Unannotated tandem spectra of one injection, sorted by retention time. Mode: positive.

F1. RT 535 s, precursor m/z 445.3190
m_z = np.array([221.1367, 197.1427, 183.1236, 171.1218, 169.1075, 155.0924, 145.1067, 143.0894, 131.0878, 129.0731, 121.1042, 119.0893, 117.0740, 109.1059, 105.0746, 95.0901, 93.0746, 91.0585])
i = np.array([243, 396, 798, 402, 454, 241, 747, 601, 676, 332, 326, 640, 295, 270, 1000, 318, 317, 566])

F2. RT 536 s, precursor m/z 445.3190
m_z = np.array([197.1374, 195.1218, 193.1012, 185.1380, 183.1229, 169.1066, 157.1075, 147.1230, 145.1065, 143.0887, 133.1065, 131.0911, 131.0782, 119.0924, 107.0903, 105.0744, 93.0734, 91.0584])
i = np.array([381, 313, 285, 273, 657, 467, 581, 362, 1000, 578, 775, 699, 272, 746, 578, 711, 646, 469])

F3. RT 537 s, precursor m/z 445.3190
m_z = np.array([237.1662, 185.1396, 183.1216, 169.1089, 167.0907, 157.1060, 155.0892, 145.1058, 143.0887, 133.1052, 131.0905, 119.0903, 117.0731, 107.0919, 105.0735, 95.0913, 93.0751, 91.0599])
i = np.array([246, 340, 469, 351, 323, 297, 277, 745, 560, 268, 674, 308, 269, 260, 1000, 256, 332, 705])

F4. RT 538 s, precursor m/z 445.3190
m_z = np.array([235.1514, 197.1383, 195.1232, 183.1247, 181.1068, 157.1069, 155.0898, 145.1050, 144.0947, 143.0913, 131.0875, 129.0732, 119.0899, 107.0907, 105.0728, 95.0891, 93.0736, 91.0583])
i = np.array([482, 411, 458, 669, 454, 637, 367, 914, 365, 823, 605, 766, 443, 426, 634, 421, 623, 1000])

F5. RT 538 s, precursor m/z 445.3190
m_z = np.array([223.1515, 221.1337, 211.1493, 185.1420, 183.1231, 171.1204, 169.1065, 159.1229, 157.1050, 155.0887, 145.1074, 119.0894, 117.0742, 107.0883, 105.0730, 93.0736, 91.0562, 79.0588])
i = np.array([432, 524, 848, 425, 723, 495, 569, 312, 379, 500, 978, 485, 355, 670, 1000, 800, 378, 301])

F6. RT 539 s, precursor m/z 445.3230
m_z = np.array([235.1581, 223.1542, 197.1388, 195.1216, 185.1396, 171.1248, 167.0917, 157.1053, 155.0922, 145.1067, 143.0893, 131.0893, 119.0895, 107.0909, 105.0742, 95.0901, 93.0741, 91.0575])
i = np.array([470, 446, 598, 510, 454, 686, 387, 408, 556, 871, 537, 741, 741, 373, 1000, 393, 802, 715])

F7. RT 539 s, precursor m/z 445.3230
m_z = np.array([277.1916, 221.1322, 195.1237, 193.1049, 183.1237, 171.1233, 169.1072, 155.0901, 147.1211, 145.1031, 143.0919, 133.1064, 131.0888, 127.0551, 119.0904, 105.0741, 93.0741, 91.0586])
i = np.array([396, 379, 461, 395, 619, 433, 448, 540, 442, 612, 931, 376, 605, 369, 825, 936, 609, 1000])

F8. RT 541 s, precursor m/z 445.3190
m_z = np.array([235.1507, 197.1353, 195.1217, 183.1216, 169.1071, 159.1195, 147.1197, 145.1058, 143.0923, 133.1065, 131.0895, 119.0891, 117.0745, 107.0879, 105.0728, 95.0894, 93.0741, 91.0568])
i = np.array([373, 482, 396, 718, 565, 575, 382, 1000, 394, 416, 499, 447, 753, 836, 833, 591, 695, 563])

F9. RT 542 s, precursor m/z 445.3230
m_z = np.array([253.2033, 195.1241, 185.1418, 183.1238, 171.1232, 169.1033, 159.1235, 157.1053, 155.0927, 145.1046, 143.0898, 131.0892, 119.0895, 117.0724, 105.0750, 95.0894, 93.0736, 91.0549])
i = np.array([387, 783, 440, 567, 589, 486, 389, 636, 528, 533, 1000, 951, 739, 455, 890, 403, 503, 492])

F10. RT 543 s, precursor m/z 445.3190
m_z = np.array([275.1871, 209.1426, 197.1371, 195.1217, 185.1385, 183.1212, 171.1221, 159.1205, 157.1054, 155.0922, 145.1051, 143.0922, 131.0900, 119.0908, 107.0891, 105.0735, 95.0877, 91.0582])
i = np.array([313, 494, 304, 411, 350, 428, 387, 609, 302, 396, 351, 305, 379, 366, 345, 1000, 276, 267])

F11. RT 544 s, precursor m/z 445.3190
m_z = np.array([237.1785, 209.1382, 195.1213, 171.1257, 169.1080, 159.1188, 155.0895, 145.1081, 143.0917, 133.1063, 131.0890, 129.0746, 119.0898, 117.0741, 105.0745, 95.0893, 93.0742, 91.0570])
i = np.array([408, 338, 339, 409, 347, 505, 419, 624, 576, 420, 345, 562, 739, 304, 1000, 371, 434, 692])

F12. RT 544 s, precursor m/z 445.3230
m_z = np.array([209.1364, 197.1369, 183.1204, 167.0915, 159.1212, 157.1081, 155.0867, 147.1194, 145.1070, 143.0887, 142.0837, 133.1075, 131.0889, 129.0744, 119.0911, 107.0908, 105.0746, 79.0570])
i = np.array([352, 381, 556, 375, 351, 339, 721, 330, 560, 573, 333, 568, 832, 359, 352, 355, 1000, 327])

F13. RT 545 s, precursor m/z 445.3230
m_z = np.array([195.1250, 185.1391, 183.1225, 171.1217, 159.1207, 157.1042, 155.0910, 147.1192, 145.1059, 143.0898, 133.1060, 131.0906, 119.0882, 117.0763, 105.0744, 95.0890, 93.0738, 91.0593])
i = np.array([367, 353, 382, 363, 314, 488, 705, 354, 703, 655, 469, 383, 622, 289, 1000, 508, 364, 527])

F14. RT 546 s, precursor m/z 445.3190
m_z = np.array([196.1291, 183.1246, 169.1070, 159.1208, 157.1072, 155.0902, 147.1191, 145.1054, 143.0907, 142.0820, 133.1071, 131.0901, 119.0905, 117.0731, 107.0891, 105.0742, 93.0747, 91.0572])
i = np.array([361, 379, 357, 701, 352, 386, 354, 621, 1000, 383, 647, 362, 476, 332, 553, 653, 826, 562])

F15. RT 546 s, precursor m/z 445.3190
m_z = np.array([211.1565, 209.1389, 197.1352, 183.1257, 171.1236, 159.1226, 157.1070, 155.0896, 145.1045, 133.1058, 131.0915, 129.0734, 119.0923, 117.0775, 107.0889, 105.0741, 93.0746, 91.0574])
i = np.array([379, 532, 360, 442, 383, 584, 633, 489, 970, 409, 1000, 664, 711, 413, 641, 978, 879, 641])

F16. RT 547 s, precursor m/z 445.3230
m_z = np.array([209.1404, 195.1233, 169.1043, 159.1245, 157.1062, 155.0899, 147.1223, 145.1072, 143.0896, 133.1067, 131.0886, 128.0669, 121.1080, 119.0897, 117.0745, 105.0756, 93.0743, 91.0590])
i = np.array([565, 983, 516, 821, 732, 473, 496, 1000, 576, 697, 830, 461, 491, 980, 553, 935, 832, 788])

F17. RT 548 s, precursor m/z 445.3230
m_z = np.array([237.1666, 211.1584, 197.1368, 193.1087, 183.1244, 171.1209, 169.1069, 159.1220, 157.1069, 145.1064, 143.0912, 131.0904, 129.0742, 119.0881, 105.0741, 95.0904, 93.0737, 91.0579])
i = np.array([528, 445, 674, 434, 538, 589, 484, 642, 859, 861, 782, 678, 518, 470, 1000, 630, 802, 848])

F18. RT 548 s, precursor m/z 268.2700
m_z = np.array([268.2709, 266.2464, 226.2569, 213.1134, 168.0903, 159.1250, 158.1023, 156.1447, 148.0987, 143.1312, 142.1272, 142.0796, 141.1176, 140.1091, 112.0857, 112.0772, 105.0791, 91.0667])
i = np.array([1000, 21, 33, 17, 25, 17, 18, 67, 19, 16, 106, 16, 21, 17, 21, 25, 17, 22])

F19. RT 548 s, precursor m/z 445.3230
m_z = np.array([223.1512, 197.1392, 195.1255, 185.1329, 183.1233, 169.1113, 159.1225, 147.1233, 145.1052, 133.1067, 131.0900, 129.0724, 119.0892, 107.0874, 105.0736, 95.0894, 93.0734, 91.0586])
i = np.array([439, 321, 435, 371, 412, 441, 334, 358, 1000, 343, 704, 435, 677, 375, 890, 419, 744, 910])

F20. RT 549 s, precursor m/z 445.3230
m_z = np.array([197.1416, 185.1384, 171.1213, 169.1082, 155.0901, 145.1058, 143.0895, 133.1060, 131.0896, 129.0749, 121.1043, 119.0898, 117.0715, 107.0890, 105.0742, 93.0737, 91.0569, 79.0567])
i = np.array([496, 464, 582, 503, 646, 897, 503, 489, 1000, 546, 804, 609, 461, 669, 937, 790, 802, 512])

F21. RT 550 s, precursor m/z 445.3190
m_z = np.array([221.1388, 195.1225, 183.1217, 169.1064, 159.1205, 157.1075, 155.0897, 145.1052, 143.0909, 133.1079, 131.0894, 128.0645, 119.0882, 117.0723, 107.0877, 105.0738, 93.0737, 91.0577])
i = np.array([422, 384, 354, 382, 1000, 503, 543, 705, 600, 531, 452, 492, 980, 372, 430, 991, 673, 654])

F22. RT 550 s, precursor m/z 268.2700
m_z = np.array([268.2720, 170.1528, 156.1452, 142.1295, 140.1130, 112.0805, 87.1021, 86.1221, 86.1003, 85.1059, 84.0849, 81.0688, 69.0740, 67.0582])
i = np.array([915, 18, 86, 39, 22, 26, 69, 13, 1000, 13, 35, 16, 16, 16])

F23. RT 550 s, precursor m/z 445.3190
m_z = np.array([223.1557, 209.1347, 183.1223, 169.1058, 159.1208, 157.1037, 155.0901, 145.1075, 143.0903, 131.0903, 129.0726, 121.1053, 119.0902, 117.0730, 107.0914, 105.0736, 93.0736, 91.0588])
i = np.array([453, 452, 552, 618, 531, 400, 399, 663, 746, 526, 478, 453, 433, 412, 406, 1000, 848, 429])

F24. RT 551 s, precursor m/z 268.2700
m_z = np.array([268.2700, 189.1581, 156.1439, 142.1261, 140.1181, 140.1028, 131.0886, 128.0958, 125.0884, 112.0791, 110.0993, 98.0606, 97.1058, 87.1040, 86.0998, 85.1101, 84.0831, 69.0740])
i = np.array([1000, 29, 43, 35, 12, 28, 19, 12, 13, 20, 17, 20, 12, 77, 974, 15, 36, 45])

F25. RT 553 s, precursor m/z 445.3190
m_z = np.array([235.1525, 221.1364, 195.1232, 183.1265, 171.1202, 169.1061, 159.1247, 157.1045, 155.0916, 147.1224, 145.1051, 143.0916, 131.0888, 107.0899, 105.0752, 95.0886, 93.0737, 91.0576])
i = np.array([215, 229, 213, 281, 316, 167, 256, 291, 224, 214, 404, 333, 305, 302, 1000, 258, 182, 630])

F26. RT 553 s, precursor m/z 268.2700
m_z = np.array([268.2708, 235.0807, 230.1491, 209.0298, 200.1998, 156.1425, 146.1088, 142.1284, 140.1126, 122.9606, 114.0971, 102.0914, 88.0807, 87.1037, 86.1000, 84.0819, 79.0567, 69.0744])
i = np.array([1000, 14, 21, 18, 14, 111, 14, 43, 28, 20, 18, 24, 23, 79, 946, 56, 15, 31])

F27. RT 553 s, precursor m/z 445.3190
m_z = np.array([237.1705, 211.1516, 183.1201, 181.1087, 171.1236, 169.1061, 159.1250, 157.1096, 145.1066, 143.0875, 133.1058, 131.0898, 119.0923, 107.0899, 105.0736, 95.0873, 93.0745, 91.0575])
i = np.array([448, 398, 434, 370, 434, 363, 644, 403, 1000, 548, 594, 512, 638, 372, 785, 356, 742, 931])

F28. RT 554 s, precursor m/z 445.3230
m_z = np.array([209.1372, 197.1404, 185.1385, 183.1200, 157.1044, 155.0889, 145.1087, 143.0909, 142.0862, 133.1088, 131.0902, 128.0648, 119.0925, 117.0734, 107.0917, 105.0723, 93.0737, 91.0596])
i = np.array([366, 350, 250, 259, 511, 373, 778, 375, 361, 324, 511, 247, 436, 331, 647, 1000, 585, 561])

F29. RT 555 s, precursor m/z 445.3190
m_z = np.array([195.1268, 185.1344, 183.1210, 181.1071, 169.1061, 159.1200, 157.1062, 145.1063, 143.0928, 133.1064, 131.0900, 119.0894, 117.0737, 107.0874, 105.0743, 95.0880, 93.0732, 91.0570])
i = np.array([297, 472, 357, 324, 528, 433, 512, 854, 570, 613, 712, 712, 406, 337, 1000, 388, 708, 527])

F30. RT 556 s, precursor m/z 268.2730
m_z = np.array([268.2691, 254.0956, 241.1126, 188.9131, 183.1317, 179.0923, 176.0706, 171.1087, 167.0859, 148.0856, 146.9215, 143.0954, 115.0615, 105.0754, 88.0786, 86.1004, 70.0650, 69.0704])
i = np.array([1000, 110, 56, 65, 52, 128, 119, 130, 149, 58, 145, 210, 84, 50, 50, 260, 50, 54])
